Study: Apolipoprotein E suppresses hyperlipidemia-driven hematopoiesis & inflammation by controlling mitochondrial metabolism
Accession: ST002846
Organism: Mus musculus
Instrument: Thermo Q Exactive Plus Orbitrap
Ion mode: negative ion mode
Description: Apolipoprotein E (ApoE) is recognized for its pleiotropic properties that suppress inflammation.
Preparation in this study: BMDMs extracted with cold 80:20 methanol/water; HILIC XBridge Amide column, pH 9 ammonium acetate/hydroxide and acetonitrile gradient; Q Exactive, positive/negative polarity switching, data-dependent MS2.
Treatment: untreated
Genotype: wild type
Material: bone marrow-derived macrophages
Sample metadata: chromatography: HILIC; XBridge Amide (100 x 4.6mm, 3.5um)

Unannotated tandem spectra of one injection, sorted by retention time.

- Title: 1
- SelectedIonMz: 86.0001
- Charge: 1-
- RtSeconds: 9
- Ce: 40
50.7890,"100"
77.6297,"98"
84.2088,"94"

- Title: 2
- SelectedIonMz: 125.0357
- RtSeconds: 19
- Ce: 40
125.0359,"100"
122.6218,"39"
76.6010,"32"
57.6492,"30"

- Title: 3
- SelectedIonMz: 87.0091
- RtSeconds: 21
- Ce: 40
87.0092,"100"
77.4866,"33"
52.6124,"32"
55.3334,"31"
81.1459,"30"
53.8011,"30"
58.8217,"29"
70.6664,"29"
52.3639,"29"

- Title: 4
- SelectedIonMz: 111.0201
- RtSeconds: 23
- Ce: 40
111.0201,"100"
52.0754,"8"

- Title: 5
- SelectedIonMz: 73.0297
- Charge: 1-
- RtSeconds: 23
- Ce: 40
51.6577,"100"

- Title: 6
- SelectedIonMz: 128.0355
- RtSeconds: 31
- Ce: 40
128.0356,"100"
82.0303,"3"

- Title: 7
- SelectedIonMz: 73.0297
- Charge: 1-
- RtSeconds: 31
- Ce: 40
73.0297,"100"
72.9936,"4"

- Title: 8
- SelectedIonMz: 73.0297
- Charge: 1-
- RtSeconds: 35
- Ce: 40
57.5196,"100"

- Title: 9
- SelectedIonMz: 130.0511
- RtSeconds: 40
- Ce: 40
88.0408,"100"

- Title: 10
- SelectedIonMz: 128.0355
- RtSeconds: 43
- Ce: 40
128.0356,"100"
82.0301,"3"

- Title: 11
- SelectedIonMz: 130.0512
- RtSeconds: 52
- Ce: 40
88.0407,"100"

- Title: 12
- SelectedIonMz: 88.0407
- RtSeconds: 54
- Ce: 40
88.0408,"100"
57.8618,"1"

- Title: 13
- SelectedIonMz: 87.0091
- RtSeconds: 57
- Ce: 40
87.0091,"100"
76.1715,"31"
71.6175,"30"
77.4369,"29"
80.3831,"25"
57.4964,"25"
51.0080,"24"
67.3823,"24"
52.3268,"22"

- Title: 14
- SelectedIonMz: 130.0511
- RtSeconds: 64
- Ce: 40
88.0407,"100"

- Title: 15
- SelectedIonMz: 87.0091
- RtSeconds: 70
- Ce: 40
87.0092,"100"
87.0646,"30"
87.0454,"27"

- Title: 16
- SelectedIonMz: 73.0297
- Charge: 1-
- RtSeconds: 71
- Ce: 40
63.6418,"100"

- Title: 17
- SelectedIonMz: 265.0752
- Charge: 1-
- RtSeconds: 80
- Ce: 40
59.0138,"100"

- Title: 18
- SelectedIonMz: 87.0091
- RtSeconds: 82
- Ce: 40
87.0091,"100"
84.2004,"30"
78.2990,"25"
52.4683,"24"
66.0679,"23"
54.9876,"22"

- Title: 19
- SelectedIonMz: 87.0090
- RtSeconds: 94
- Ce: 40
87.0093,"100"
78.3160,"31"
56.4810,"28"
56.6247,"28"
67.0435,"28"
62.8076,"27"
58.5666,"27"
67.1506,"26"
56.2146,"26"
58.2307,"25"

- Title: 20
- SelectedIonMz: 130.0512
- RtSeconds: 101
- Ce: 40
88.0406,"100"

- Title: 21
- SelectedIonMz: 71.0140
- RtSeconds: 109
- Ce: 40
71.0141,"100"
61.2432,"7"

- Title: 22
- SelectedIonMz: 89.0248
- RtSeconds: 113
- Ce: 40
89.0249,"100"
71.0139,"3"

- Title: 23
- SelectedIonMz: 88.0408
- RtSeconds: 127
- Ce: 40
88.0408,"100"
82.8413,"1"
68.1153,"1"
58.1830,"1"
62.9073,"1"

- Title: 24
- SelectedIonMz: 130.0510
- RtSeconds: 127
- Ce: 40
88.0407,"100"

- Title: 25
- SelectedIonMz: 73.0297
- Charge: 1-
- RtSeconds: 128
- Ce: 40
73.0297,"100"
72.9934,"6"

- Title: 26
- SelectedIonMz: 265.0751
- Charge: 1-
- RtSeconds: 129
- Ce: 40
59.0138,"100"
87.0455,"5"

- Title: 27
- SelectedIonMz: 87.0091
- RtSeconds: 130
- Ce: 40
87.0091,"100"
77.9012,"27"
52.9094,"25"

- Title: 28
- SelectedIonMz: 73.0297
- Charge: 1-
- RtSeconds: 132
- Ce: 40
53.7110,"100"

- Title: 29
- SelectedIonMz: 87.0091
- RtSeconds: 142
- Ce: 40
87.0091,"100"
80.9515,"28"
58.5844,"26"
52.4592,"20"

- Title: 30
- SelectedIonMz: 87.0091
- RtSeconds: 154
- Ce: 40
87.0090,"100"
87.0455,"33"

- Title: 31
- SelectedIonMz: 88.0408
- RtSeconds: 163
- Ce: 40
88.0408,"100"

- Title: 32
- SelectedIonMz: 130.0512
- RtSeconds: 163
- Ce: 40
88.0408,"100"
130.0511,"39"

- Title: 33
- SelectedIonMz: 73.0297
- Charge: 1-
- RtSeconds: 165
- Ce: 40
73.0297,"100"
65.7428,"3"

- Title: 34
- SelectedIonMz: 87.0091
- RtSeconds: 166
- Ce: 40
87.0092,"100"
58.9563,"16"
53.9839,"15"

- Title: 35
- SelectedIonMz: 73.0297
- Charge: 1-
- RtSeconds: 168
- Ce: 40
66.9769,"100"

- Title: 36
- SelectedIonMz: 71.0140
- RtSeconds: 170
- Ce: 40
71.0140,"100"
69.4227,"11"

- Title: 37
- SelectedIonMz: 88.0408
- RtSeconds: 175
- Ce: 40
88.0408,"100"
75.6825,"1"
60.7958,"1"
53.2223,"1"
56.7363,"1"

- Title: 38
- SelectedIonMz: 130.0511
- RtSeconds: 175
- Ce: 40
88.0409,"100"

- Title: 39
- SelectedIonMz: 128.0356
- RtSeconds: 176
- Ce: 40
128.0356,"100"
51.9475,"2"

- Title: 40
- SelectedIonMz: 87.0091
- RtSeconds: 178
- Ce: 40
87.0093,"100"
52.5775,"21"
60.3020,"20"
50.7303,"18"
50.4889,"17"

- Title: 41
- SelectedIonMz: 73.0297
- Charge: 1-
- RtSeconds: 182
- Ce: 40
54.7053,"100"

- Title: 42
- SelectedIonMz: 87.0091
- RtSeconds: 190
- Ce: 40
87.0092,"100"
70.1021,"21"
56.9449,"19"

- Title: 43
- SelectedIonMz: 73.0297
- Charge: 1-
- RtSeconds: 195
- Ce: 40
57.8880,"100"

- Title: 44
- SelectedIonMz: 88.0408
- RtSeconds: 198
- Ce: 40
88.0408,"100"
71.0139,"1"

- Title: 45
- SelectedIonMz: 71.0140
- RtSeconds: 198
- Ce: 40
71.0140,"100"
58.9865,"9"

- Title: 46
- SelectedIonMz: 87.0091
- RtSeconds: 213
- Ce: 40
87.0092,"100"
52.3256,"22"
56.7374,"21"
53.1285,"20"
53.2469,"19"

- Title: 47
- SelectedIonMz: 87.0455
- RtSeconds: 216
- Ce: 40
87.0454,"100"
73.2831,"16"
58.7571,"15"

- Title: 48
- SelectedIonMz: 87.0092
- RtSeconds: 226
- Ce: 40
87.0093,"100"
56.2846,"23"
69.1520,"22"
51.1986,"20"
60.8574,"20"

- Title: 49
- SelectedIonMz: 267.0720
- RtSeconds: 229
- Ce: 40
223.1709,"100"
59.0138,"44"
223.1344,"7"
119.0504,"4"

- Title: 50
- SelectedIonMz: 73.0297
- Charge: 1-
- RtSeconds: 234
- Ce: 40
73.0297,"100"
56.7016,"3"

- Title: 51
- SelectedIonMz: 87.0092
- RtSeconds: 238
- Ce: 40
87.0091,"100"
82.9584,"38"

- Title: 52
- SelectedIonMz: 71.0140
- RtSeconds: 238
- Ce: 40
71.0140,"100"
62.9336,"10"

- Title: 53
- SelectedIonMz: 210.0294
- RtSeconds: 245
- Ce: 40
61.9884,"100"

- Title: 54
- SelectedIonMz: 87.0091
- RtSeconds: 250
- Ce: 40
87.0089,"100"
66.9764,"20"

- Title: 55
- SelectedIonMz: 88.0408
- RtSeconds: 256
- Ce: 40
88.0408,"100"

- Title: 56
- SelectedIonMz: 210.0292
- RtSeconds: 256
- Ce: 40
61.9884,"100"

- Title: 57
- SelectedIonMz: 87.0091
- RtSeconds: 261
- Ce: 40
87.0093,"100"
50.8252,"22"
67.5184,"22"
59.6385,"21"
69.2296,"18"

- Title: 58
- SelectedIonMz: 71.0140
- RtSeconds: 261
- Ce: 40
71.0141,"100"

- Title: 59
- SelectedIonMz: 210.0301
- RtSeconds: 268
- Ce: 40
61.9884,"100"

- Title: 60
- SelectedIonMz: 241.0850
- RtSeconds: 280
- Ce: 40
197.1552,"100"
61.9884,"64"
118.9185,"18"

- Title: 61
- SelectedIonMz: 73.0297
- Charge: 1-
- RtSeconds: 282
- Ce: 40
73.0298,"100"
70.0763,"3"

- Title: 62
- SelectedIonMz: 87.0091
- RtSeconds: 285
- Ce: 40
87.0091,"100"
78.6429,"25"
67.2155,"24"
60.0368,"20"

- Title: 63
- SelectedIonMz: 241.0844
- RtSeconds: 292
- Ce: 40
197.1553,"100"
61.9884,"11"
118.9186,"6"

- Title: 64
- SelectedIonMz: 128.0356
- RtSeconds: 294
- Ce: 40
128.0357,"100"
82.0304,"2"

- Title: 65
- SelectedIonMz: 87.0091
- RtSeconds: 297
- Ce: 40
87.0092,"100"
79.9253,"22"
73.9693,"21"

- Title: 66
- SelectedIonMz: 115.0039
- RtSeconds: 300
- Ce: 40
71.0141,"100"
115.0038,"10"

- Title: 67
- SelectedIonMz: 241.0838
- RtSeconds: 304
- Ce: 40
197.1552,"100"
78.9593,"4"

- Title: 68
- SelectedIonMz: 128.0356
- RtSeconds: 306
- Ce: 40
128.0356,"100"
71.0819,"1"

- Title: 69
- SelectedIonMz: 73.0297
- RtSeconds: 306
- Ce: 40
72.9934,"100"
73.0297,"62"

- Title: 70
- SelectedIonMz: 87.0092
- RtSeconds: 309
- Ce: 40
87.0090,"100"
53.0160,"24"

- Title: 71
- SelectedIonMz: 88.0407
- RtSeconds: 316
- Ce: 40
88.0408,"100"
85.3742,"1"

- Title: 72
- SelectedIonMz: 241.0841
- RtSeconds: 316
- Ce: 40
197.1552,"100"
78.9594,"5"

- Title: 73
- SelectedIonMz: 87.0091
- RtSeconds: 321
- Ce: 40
87.0091,"100"
53.0407,"30"
61.4228,"25"

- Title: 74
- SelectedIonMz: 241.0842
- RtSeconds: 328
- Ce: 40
197.1552,"100"
78.9593,"5"
